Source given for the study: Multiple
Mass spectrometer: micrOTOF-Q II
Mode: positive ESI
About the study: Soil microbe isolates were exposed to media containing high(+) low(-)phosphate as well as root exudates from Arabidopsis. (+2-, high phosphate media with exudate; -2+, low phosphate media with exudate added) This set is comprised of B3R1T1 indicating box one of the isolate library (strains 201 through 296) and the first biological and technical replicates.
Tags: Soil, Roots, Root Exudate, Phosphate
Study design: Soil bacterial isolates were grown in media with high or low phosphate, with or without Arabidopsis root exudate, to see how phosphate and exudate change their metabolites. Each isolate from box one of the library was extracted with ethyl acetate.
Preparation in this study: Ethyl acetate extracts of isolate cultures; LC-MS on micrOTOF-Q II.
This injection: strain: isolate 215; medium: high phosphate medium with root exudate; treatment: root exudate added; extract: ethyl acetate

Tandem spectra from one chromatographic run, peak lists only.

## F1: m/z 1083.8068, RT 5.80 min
#m/z I(rel)
263.1963 7
313.1794 100
314.1835 15
315.1810 4
553.3845 97
554.3876 30
555.3876 9

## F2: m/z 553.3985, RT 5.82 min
#m/z I(rel)
263.2023 5
312.1735 2
313.1820 100
314.1849 17
315.1815 6
550.6234 14
551.6300 7

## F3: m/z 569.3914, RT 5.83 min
#m/z I(rel)
158.9668 3
226.9560 2
322.8699 2
329.1811 2
401.1921 3
402.2049 1
566.5510 2
567.2893 1
567.4748 2
569.3837 100

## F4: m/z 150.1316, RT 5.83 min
#m/z I(rel)
120.0796 1
121.0844 2
122.0957 2
134.0963 8
135.1040 55
136.1082 7
150.1285 100

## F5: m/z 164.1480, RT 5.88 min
#m/z I(rel)
134.0956 27
135.1047 18
136.1056 5
148.1110 6
149.1192 35
150.1213 7
164.1451 100

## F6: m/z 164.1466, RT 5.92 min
#m/z I(rel)
134.0972 12
135.1061 28
136.1109 3
146.1015 6
148.1154 3
149.1222 39
164.1460 100

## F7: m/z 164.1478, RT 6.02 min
#m/z I(rel)
120.0843 5
134.0960 10
135.1039 28
148.1154 6
149.1219 38
150.1199 6
164.1457 100

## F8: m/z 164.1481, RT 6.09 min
#m/z I(rel)
134.0989 6
135.1034 30
136.1148 5
149.1184 35
150.1227 3
164.1447 100

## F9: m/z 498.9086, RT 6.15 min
#m/z I(rel)
158.9648 36
226.9537 31
260.1668 100
261.1714 20
288.1948 15
300.8920 7
322.8849 8
455.3416 9
495.3986 13
496.3762 7

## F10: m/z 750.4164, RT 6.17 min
#m/z I(rel)
150.1274 5
489.1717 5
631.4296 5
693.3449 23
694.3528 11
695.3480 12
709.3776 100
710.3787 39
711.3749 54
712.3821 13

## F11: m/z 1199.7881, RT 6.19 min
#m/z I(rel)
219.1747 3
899.5968 2
900.6088 1
901.5963 1
921.5797 9
922.5872 4
923.5968 1
1197.7512 3
1199.7734 100

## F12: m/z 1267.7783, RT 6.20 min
#m/z I(rel)
897.5702 3
921.5883 5
922.5922 3
1197.7577 17
1198.7698 14
1199.7742 100
1200.7780 72
1201.7836 32
1202.7865 9

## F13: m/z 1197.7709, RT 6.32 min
#m/z I(rel)
219.1692 3
226.9535 3
259.1696 7
299.1570 3
608.4199 100
609.4232 49
610.4319 12
1193.7352 6
1195.7437 28
1197.7625 27

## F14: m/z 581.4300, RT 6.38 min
#m/z I(rel)
136.1109 8
242.9184 6
312.8754 17
313.1822 100
314.1910 22
341.2129 99
342.2113 15
343.2053 9
541.4724 6
579.4491 10

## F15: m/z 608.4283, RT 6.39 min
#m/z I(rel)
606.4266 4
608.4196 100

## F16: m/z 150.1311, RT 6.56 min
#m/z I(rel)
121.0911 2
134.0961 7
135.1047 61
136.1068 6
150.1286 100

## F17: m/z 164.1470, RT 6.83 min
#m/z I(rel)
134.0964 18
135.1055 14
136.1118 3
148.1125 7
149.1199 31
164.1458 100

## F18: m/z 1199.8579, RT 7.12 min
#m/z I(rel)
537.3901 100
538.3914 25
539.3885 7
685.4290 34
686.4310 13
687.4335 3

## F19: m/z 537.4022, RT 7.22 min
#m/z I(rel)
158.9589 64
298.9243 87
369.1996 100
497.4228 60
534.4283 98
535.4394 91

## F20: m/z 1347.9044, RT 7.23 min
#m/z I(rel)
566.8951 2
662.7645 2
685.4293 100
686.4305 47
687.4388 12
703.4487 3
1202.6577 3

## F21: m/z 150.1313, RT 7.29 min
#m/z I(rel)
120.0782 3
134.0950 9
135.1040 56
136.1075 7
150.1281 100

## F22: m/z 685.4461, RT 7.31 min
#m/z I(rel)
158.9621 3
343.2051 3
496.2727 3
683.4432 3
685.4362 100

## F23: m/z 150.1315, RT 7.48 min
#m/z I(rel)
120.0811 3
121.0850 2
134.0954 10
135.1044 58
136.1088 8
150.1285 100

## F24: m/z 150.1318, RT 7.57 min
#m/z I(rel)
120.0835 3
134.0959 8
135.1044 53
136.1073 8
150.1284 100

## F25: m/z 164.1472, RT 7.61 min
#m/z I(rel)
134.0957 17
135.1034 18
136.1040 5
149.1193 35
150.1277 5
164.1436 100

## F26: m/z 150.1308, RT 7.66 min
#m/z I(rel)
120.0858 2
134.0960 6
135.1049 61
136.1090 10
150.1293 100

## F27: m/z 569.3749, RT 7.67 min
#m/z I(rel)
158.9671 21
226.9541 100
230.9257 9
566.5612 10
567.2869 7
567.4684 12

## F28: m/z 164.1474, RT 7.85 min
#m/z I(rel)
121.0848 4
134.0947 16
135.1056 25
148.1023 3
149.1180 22
150.1228 6
162.1090 2
164.1434 100

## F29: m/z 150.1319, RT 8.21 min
#m/z I(rel)
122.0933 3
134.0952 13
135.1033 100
136.1077 9

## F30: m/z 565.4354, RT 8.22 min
#m/z I(rel)
158.9651 42
226.9531 100
369.2065 21

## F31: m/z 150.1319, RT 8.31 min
#m/z I(rel)
120.0771 5
134.0950 13
135.1033 100
136.1067 13

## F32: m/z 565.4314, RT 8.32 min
#m/z I(rel)
158.9618 36
226.9499 33
227.9588 5
522.4672 6
525.4468 6
565.4258 100

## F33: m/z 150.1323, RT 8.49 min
#m/z I(rel)
120.1302 2
122.1466 3
134.1507 13
135.1590 100
136.1631 14

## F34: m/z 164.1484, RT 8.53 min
#m/z I(rel)
134.1493 67
135.1607 60
136.1684 9
147.1482 37
148.1732 15
149.1825 100
150.1824 21

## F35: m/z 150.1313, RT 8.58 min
#m/z I(rel)
120.1295 2
121.1361 3
134.1518 13
135.1602 100
136.1643 14

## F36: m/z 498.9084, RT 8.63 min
#m/z I(rel)
159.0305 93
175.0085 9
227.0475 100
228.0425 17
231.0221 30
299.0424 21
340.9710 7
358.9614 10
367.0532 13
461.3090 10

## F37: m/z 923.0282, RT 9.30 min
#m/z I(rel)
320.9188 26
433.9429 30
453.9500 28
545.9371 28
565.9544 30
675.9794 20
677.9821 90
678.9658 58
789.9917 100
921.5189 20

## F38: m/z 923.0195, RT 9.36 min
#m/z I(rel)
321.9536 32
433.9499 28
563.9636 26
565.9641 46
675.9785 34
677.9755 70
678.9611 31
691.9155 27
789.9897 100
923.0234 92

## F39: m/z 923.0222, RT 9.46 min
#m/z I(rel)
319.9359 26
321.9296 54
433.9402 23
563.9566 33
565.9630 43
657.9648 22
677.9792 66
789.9806 94
791.0148 24
923.0092 100

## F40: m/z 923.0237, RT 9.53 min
#m/z I(rel)
321.9298 24
362.9189 23
453.9513 32
545.9360 18
565.9613 75
566.9629 33
677.9722 81
789.9954 100
791.0205 28
923.0153 93

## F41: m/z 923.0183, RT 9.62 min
#m/z I(rel)
247.9325 30
321.9295 70
433.9420 45
563.9612 37
565.9661 68
657.9683 37
677.9793 81
789.9921 100
790.9887 44
923.0149 91
